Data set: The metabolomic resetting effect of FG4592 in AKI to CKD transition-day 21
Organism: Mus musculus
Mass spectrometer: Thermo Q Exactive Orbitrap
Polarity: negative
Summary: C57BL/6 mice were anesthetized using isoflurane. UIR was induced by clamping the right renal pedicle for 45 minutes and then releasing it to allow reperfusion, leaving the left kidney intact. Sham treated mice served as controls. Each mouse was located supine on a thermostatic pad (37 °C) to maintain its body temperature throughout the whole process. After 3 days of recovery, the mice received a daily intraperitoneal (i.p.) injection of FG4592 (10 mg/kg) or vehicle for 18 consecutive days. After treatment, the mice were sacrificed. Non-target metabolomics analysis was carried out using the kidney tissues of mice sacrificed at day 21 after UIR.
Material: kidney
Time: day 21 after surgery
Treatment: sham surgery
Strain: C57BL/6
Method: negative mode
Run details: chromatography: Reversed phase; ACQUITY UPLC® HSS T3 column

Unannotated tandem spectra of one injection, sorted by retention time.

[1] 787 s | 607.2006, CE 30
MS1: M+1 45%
>30%	78.9574,82.9526,112.9840,116.9270,152.9951,179.8908,196.8944,236.9268,255.2339
10-30%	113.0227,115.9191,172.9538,180.8989,235.9187

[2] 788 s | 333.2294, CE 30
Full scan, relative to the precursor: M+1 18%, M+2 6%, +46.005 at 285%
>30%	275.1512,333.2295
10-30%	276.1526

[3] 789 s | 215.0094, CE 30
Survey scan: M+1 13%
>30%	215.0096
<10%	59.0121,67.0566,116.9269,144.0079,153.1266,197.8563

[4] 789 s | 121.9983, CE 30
>30%	65.9971,94.0285,95.0126
10-30%	121.9987
<10%	66.0334,94.9792

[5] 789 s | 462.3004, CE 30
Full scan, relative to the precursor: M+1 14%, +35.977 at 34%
>30%	78.9576,140.0107,196.0375,265.2544,462.3004
10-30%	401.2468
<10%	152.9949,197.0407,330.0027

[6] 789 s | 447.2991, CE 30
>30%	269.0346
10-30%	270.0352,447.2990
<10%	287.0453

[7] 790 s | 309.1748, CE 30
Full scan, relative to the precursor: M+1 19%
>30%	309.1750
10-30%	96.9587
<10%	74.0229

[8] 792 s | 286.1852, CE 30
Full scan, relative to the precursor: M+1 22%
>30%	154.9465,270.0540
10-30%	165.9895,172.9568,271.0575
<10%	166.9936,241.0834,257.1553

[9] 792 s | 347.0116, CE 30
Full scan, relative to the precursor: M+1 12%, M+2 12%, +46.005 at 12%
>30%	347.0121
10-30%	214.9138,329.0023
<10%	119.9614,127.1129,231.1358,238.2967,298.9570,334.9745

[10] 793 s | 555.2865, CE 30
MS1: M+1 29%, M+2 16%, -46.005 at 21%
>30%	555.2858
10-30%	225.0075
<10%	80.9637,94.9794,152.9848,152.9954,164.9856,206.9968,227.0322,243.0187,255.2338,283.2437,299.0453,327.2335

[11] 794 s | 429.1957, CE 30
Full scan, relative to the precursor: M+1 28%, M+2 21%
>30%	115.9194
<10%	100.9325,116.9195,116.9274,172.9538

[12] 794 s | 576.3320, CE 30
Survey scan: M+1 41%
>30%	115.0387,281.2495
10-30%	59.0124,274.8817
<10%	140.0105,141.0544,196.0374,255.2341,275.8819,388.9676,389.9698

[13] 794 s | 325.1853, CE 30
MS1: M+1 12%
>30%	325.1850
<10%	54.0291,59.0121,88.0369,104.9725,156.0004,183.0101

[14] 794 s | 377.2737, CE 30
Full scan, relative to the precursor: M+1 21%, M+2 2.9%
>30%	51.2935,63.9243,70.9046,75.3947,92.6737,92.7320,92.9792

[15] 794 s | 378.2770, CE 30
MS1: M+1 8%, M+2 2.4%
>30%	333.2296
10-30%	275.1508

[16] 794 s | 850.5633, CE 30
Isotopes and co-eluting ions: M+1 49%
>30%	255.2333,283.2433,327.2336
10-30%	168.0424,279.2336,303.2337
<10%	59.0124,78.9576,224.0692,229.1960,256.2365,284.2485,328.2385,480.3111

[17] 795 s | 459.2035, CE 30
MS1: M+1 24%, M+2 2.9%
>30%	61.9868,163.1119,283.1709,295.1710
10-30%	51.0335,120.0105
<10%	51.0313,107.0486,116.9274,152.9949,188.9673,246.9876,284.1747,400.2527

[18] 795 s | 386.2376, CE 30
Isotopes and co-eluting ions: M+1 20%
>30%	386.2381
<10%	61.9827,74.9163,106.9798,115.9188,128.9727,179.0556,235.9589,245.9592,341.1096

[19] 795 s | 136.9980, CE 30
>30%	93.0331,109.0030
10-30%	65.9968,93.0444,99.9242

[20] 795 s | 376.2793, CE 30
>30%	56.3689,58.1170,66.6539,111.2085,132.1850,139.6070,160.1428

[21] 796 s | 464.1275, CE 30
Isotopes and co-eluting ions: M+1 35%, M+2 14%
>30%	61.9869
10-30%	196.0376
<10%	78.9575,140.0107,267.2702

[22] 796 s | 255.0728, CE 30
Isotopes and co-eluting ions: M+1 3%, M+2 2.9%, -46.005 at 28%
>30%	58.0852,59.0123,59.9740,73.0280,119.0487,153.0187,181.0711,219.8464,237.1882

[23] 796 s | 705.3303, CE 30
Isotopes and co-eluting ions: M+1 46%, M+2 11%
>30%	227.1077,511.2504,585.2878
10-30%	283.1352,301.1453,512.2542
<10%	228.1108,586.2906

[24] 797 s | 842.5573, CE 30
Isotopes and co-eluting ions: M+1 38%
>30%	281.2493,293.2132
10-30%	255.2333,279.2326
<10%	78.9573,152.9945,168.0427,224.0697,277.2184,282.2533,294.2162,295.2289,307.2281,319.2295

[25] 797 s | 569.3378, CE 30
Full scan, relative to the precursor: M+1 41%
>30%	283.2650,391.2354
10-30%	152.9951,284.2683,392.2389
<10%	78.9575,224.0689,281.2503,282.2535,508.3425,509.3488

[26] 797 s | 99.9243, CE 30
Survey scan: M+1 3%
>30%	99.9244
<10%	57.0331,59.0123,71.0123,73.0279

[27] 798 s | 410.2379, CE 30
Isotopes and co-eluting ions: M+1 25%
>30%	410.2381
10-30%	391.2350
<10%	61.9866,78.9574,79.9557,94.9792,106.9794,124.0063,152.9948,327.2356,392.2361,393.2357

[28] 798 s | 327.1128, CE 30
>30%	211.1340,229.1437
10-30%	59.0120,171.1018,319.8542

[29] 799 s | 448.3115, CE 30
>30%	269.0347,270.0353,448.3118
10-30%	271.0323
<10%	287.0456,288.0453

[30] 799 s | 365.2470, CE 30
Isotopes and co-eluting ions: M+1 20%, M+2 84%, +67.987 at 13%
>30%	63.0213,67.9966,84.0173,298.3047,359.4056

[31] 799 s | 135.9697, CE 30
>30%	109.0029,135.9699
10-30%	80.9634,92.0240,93.0331,99.9243
<10%	92.0490,93.0442,100.9245

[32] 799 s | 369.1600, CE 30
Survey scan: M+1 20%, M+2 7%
>30%	108.9162,115.9194,177.0915,179.1066,184.0330,191.0552,323.1543

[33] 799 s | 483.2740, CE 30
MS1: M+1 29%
>30%	255.2336
10-30%	152.9948
<10%	78.9576,256.2368

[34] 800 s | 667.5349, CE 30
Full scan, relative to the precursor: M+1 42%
>30%	255.2334
10-30%	333.2297
<10%	256.2368

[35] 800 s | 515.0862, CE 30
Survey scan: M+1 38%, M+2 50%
>30%	347.0118
10-30%	348.0122,461.0985
<10%	112.9843,365.0219,462.1020

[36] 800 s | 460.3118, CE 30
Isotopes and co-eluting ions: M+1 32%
>30%	460.3115
10-30%	283.1709
<10%	51.0337,163.1119,164.1152,284.1747,295.1709,296.1742,310.9928,329.0012,347.0115,372.2206,400.2545,443.0898

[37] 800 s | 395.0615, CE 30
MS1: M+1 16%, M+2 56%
>30%	61.9869
10-30%	59.0124,226.9868,269.0350
<10%	71.9360,78.9577,94.9791,130.1004,135.0650,277.1827,348.0139,349.0161

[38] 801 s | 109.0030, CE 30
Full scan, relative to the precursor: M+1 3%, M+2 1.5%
>30%	99.9244,109.0030
10-30%	65.9971,66.0333
<10%	57.9154,64.0050,66.9402

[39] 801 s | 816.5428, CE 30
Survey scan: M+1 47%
>30%	255.2333,293.2132
<10%	168.0421,224.0695,256.2371,279.2339,294.2163,307.2284,461.0995,480.3124

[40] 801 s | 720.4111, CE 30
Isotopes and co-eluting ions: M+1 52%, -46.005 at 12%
>30%	135.0804,255.2335
10-30%	168.0423,179.0705,480.3114
<10%	78.9576,81.0332,109.0645,133.0643,197.0817,224.0689,256.2378,281.2493,659.5162

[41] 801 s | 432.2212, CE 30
>30%	115.9194,116.9196,117.9175
10-30%	124.0062
<10%	99.9239,100.9318,102.9302,118.9250,152.9948,169.0858,173.9548,174.9531,177.9025,178.9111

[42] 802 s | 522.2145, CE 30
>30%	152.9948
10-30%	78.9575,96.9587,435.2531
<10%	171.0056

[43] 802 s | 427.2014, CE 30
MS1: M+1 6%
>30%	113.9249
<10%	74.0232,98.9377,114.9328,170.9595,255.2334

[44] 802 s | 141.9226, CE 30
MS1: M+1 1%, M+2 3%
>30%	99.9244
10-30%	109.9326,141.9227
<10%	100.9245

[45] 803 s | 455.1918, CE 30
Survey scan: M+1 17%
>30%	115.9194,391.2351,409.2458,455.1932
10-30%	99.9244
<10%	116.9271,125.9270,126.9285,155.9512,158.9190,200.9669,392.2366,410.2474,412.1945

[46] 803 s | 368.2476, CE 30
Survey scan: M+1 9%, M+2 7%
>30%	158.8899,161.8677,342.9949

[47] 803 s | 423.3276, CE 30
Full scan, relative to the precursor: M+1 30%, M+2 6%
>30%	423.3283
10-30%	61.9868,205.1596
<10%	94.9792,96.0077,96.9588,115.9189,152.9947,206.1622,323.2052,369.3647

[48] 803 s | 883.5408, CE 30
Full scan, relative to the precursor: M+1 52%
>30%	518.1973,533.2211
10-30%	283.2646,519.2009,532.2133,534.2241
<10%	459.1843,529.2252,883.5391

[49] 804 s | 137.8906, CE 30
>30%	137.8907
10-30%	93.0333,109.0031
<10%	65.9969,93.0444,99.9245

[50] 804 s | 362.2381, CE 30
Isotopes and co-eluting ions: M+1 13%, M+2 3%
>30%	362.2381
<10%	79.9557,106.9793,124.0061

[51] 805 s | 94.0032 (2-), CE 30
>30%	65.0130,65.9970,76.9685,94.0032
10-30%	68.0123
<10%	66.0161,66.0331,67.0286,79.9556,84.8141,96.0201,153.4324

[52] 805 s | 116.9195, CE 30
>30%	99.9244
10-30%	73.0280,100.9245
<10%	74.0231

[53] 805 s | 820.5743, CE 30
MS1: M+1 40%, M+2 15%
>30%	255.2334,297.2442
<10%	168.0420,256.2369,281.2491,298.2477,480.3097

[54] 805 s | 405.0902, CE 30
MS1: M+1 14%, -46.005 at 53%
>30%	226.9868,269.0348
10-30%	74.0232,94.9789,270.0346,271.0319,272.0346
<10%	61.9865,124.0059,227.9866,273.0320,323.2050,331.2679,359.0854

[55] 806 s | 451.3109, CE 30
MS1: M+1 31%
>30%	451.3116
<10%	96.9586,196.0374,255.2337,270.0351,271.0318,272.0338,273.0314,413.1964

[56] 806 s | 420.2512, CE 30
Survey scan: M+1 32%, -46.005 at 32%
>30%	374.2457
10-30%	375.2488
<10%	80.9637

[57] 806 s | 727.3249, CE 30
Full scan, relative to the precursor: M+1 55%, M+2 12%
>30%	325.1850
<10%	326.1880

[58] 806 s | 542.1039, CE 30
>30%	61.9869,255.2334,256.2367
<10%	96.9584,224.0689,225.0725,257.2390,274.8813,276.8798,390.9655,481.3120

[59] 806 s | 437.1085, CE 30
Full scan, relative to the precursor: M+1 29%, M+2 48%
>30%	61.9869,269.0347
10-30%	78.9576,140.0106,196.0378
<10%	115.9190,152.9946,239.2381,270.0363

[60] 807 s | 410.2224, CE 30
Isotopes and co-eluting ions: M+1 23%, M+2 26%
>30%	152.9948,391.2361
10-30%	78.9575,392.2392
<10%	61.9866,145.0611,153.9979,171.0060,374.2465

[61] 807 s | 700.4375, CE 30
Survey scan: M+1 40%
>30%	325.1853
10-30%	152.9948,283.2653
<10%	78.9575,279.2327,281.2502,284.2687,326.1890

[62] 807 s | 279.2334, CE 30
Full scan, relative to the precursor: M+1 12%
>30%	279.2336
<10%	59.0122,115.9195,116.9265,121.0282,122.0316,153.1288,201.1331,220.8175,232.9247,233.9256,261.1349

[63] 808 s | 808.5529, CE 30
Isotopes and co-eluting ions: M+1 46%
>30%	152.9949,255.2331,281.2491,283.2654,303.2337
10-30%	78.9575,325.1855,327.2346
<10%	259.2435,284.2680,293.2134,301.2185,304.2381,326.1884

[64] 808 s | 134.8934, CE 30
>30%	134.8936
<10%	92.0241,99.9244

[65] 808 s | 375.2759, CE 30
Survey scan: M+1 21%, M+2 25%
>30%	53.1770,57.5220,65.4624,71.5940,86.3296,92.4317,92.6698,92.6745,93.4930,117.7051,118.2802,121.4545,129.8082,193.1849

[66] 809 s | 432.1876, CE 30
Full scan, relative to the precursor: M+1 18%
>30%	115.9194,116.9196,117.9175
10-30%	100.9323,355.1681
<10%	101.9320,102.9304,118.9247,173.9546,174.9534,177.9025,178.9113,227.0478,385.1785

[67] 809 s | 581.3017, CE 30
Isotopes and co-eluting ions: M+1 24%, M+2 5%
>30%	581.3021
10-30%	99.0074,225.0073
<10%	80.9639,94.9790,116.9272,125.0229,131.0339,152.9848,164.9855,206.9963,281.2491,297.2804,299.0451

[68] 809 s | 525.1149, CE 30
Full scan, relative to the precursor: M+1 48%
>30%	61.9869,152.9949,347.0118,464.3159
10-30%	78.9575,224.0692,461.1010,465.3193
<10%	96.9585,168.0422,239.2377,348.0120,392.2369

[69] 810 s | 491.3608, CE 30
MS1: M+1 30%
>30%	180.0659
10-30%	181.0693
<10%	96.9585,163.0388,178.0868

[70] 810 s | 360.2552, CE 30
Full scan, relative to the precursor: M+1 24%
>30%	74.0232
<10%	72.0440,360.2558

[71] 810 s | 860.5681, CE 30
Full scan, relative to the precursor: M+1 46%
>30%	283.2657,291.1975,309.2081
10-30%	168.0421,171.1016,209.1181,327.2332
<10%	78.9576,155.1065,193.1232,281.2493,284.2696,490.3326,508.3436

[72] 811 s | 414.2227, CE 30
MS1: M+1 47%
>30%	327.1908
10-30%	328.1938
<10%	115.9194,214.0571

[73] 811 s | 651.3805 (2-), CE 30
>30%	100.0391,101.0229,119.0337,143.0704,152.9944,255.2335,283.2648,373.0553,1038.6788
10-30%	129.0542,196.0372,259.0238,924.6484,1039.6927

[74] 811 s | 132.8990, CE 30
>30%	115.9194,132.8990
<10%	90.0082,107.0350,116.9196

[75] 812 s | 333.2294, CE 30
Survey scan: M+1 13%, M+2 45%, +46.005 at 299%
>30%	154.9463,275.1514,333.2306
<10%	172.9579,276.1539,287.0459

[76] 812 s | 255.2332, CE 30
>30%	255.2334
<10%	59.0122,181.0709

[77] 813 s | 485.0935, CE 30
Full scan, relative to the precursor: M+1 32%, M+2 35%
>30%	82.9527

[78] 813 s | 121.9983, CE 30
>30%	65.9970,94.0285,95.0126,121.9988
<10%	66.0333,94.9793

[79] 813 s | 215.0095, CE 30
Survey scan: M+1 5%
>30%	215.0096
<10%	59.0121,90.0959,144.0083,170.1170,172.0019,203.1094

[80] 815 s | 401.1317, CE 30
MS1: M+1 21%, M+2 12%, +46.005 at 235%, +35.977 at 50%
>30%	269.0347
<10%	251.0237,270.0355,287.0452

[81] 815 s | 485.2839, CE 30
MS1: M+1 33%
>30%	485.2838
10-30%	82.9527
<10%	53.9189,53.9218,54.0333,84.0075

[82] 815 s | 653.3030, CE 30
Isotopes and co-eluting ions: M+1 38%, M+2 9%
>30%	78.9576,653.3034
10-30%	285.1270,447.1356
<10%	286.1301,388.9684,389.9690,503.0547

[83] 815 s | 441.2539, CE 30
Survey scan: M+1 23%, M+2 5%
>30%	441.2529
10-30%	96.9581,110.0707,154.0614
<10%	61.9867,93.9761,216.8926,255.2330,269.0339,271.0340,405.8541

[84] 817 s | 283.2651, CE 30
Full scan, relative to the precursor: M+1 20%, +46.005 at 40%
>30%	283.2650
<10%	147.1503,193.8793,205.9636,265.1802

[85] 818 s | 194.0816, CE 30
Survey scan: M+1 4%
>30%	194.0817
<10%	108.0439,110.0711,125.9274,130.9913,134.0357,136.9980,147.0285,149.0595,150.0549,176.8953,178.0265

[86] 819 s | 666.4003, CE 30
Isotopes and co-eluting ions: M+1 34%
>30%	139.0390,466.3312
10-30%	95.0490,97.0280,157.0502,255.2333,467.3351
<10%	69.0328,78.9571,81.0326

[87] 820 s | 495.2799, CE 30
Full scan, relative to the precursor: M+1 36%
>30%	96.9587
10-30%	55.0326,61.9866
<10%	55.0363,101.0226,152.9945,344.9292,396.2753,398.6984

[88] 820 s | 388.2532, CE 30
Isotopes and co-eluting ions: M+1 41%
>30%	388.2545
<10%	56.9676,122.8945,145.0020,148.9896,165.0403,221.2793,222.7437,223.0286

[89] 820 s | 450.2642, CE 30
>30%	253.2178,269.0346,270.0353,271.0323,272.0331
<10%	140.0105,196.0370,254.2210,273.0321

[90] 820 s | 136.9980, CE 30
>30%	93.0331,109.0030
10-30%	65.9969,93.0444
<10%	94.0286,99.9243

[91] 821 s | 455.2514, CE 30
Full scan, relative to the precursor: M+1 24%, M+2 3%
>30%	391.2352,409.2458
10-30%	392.2377,410.2482
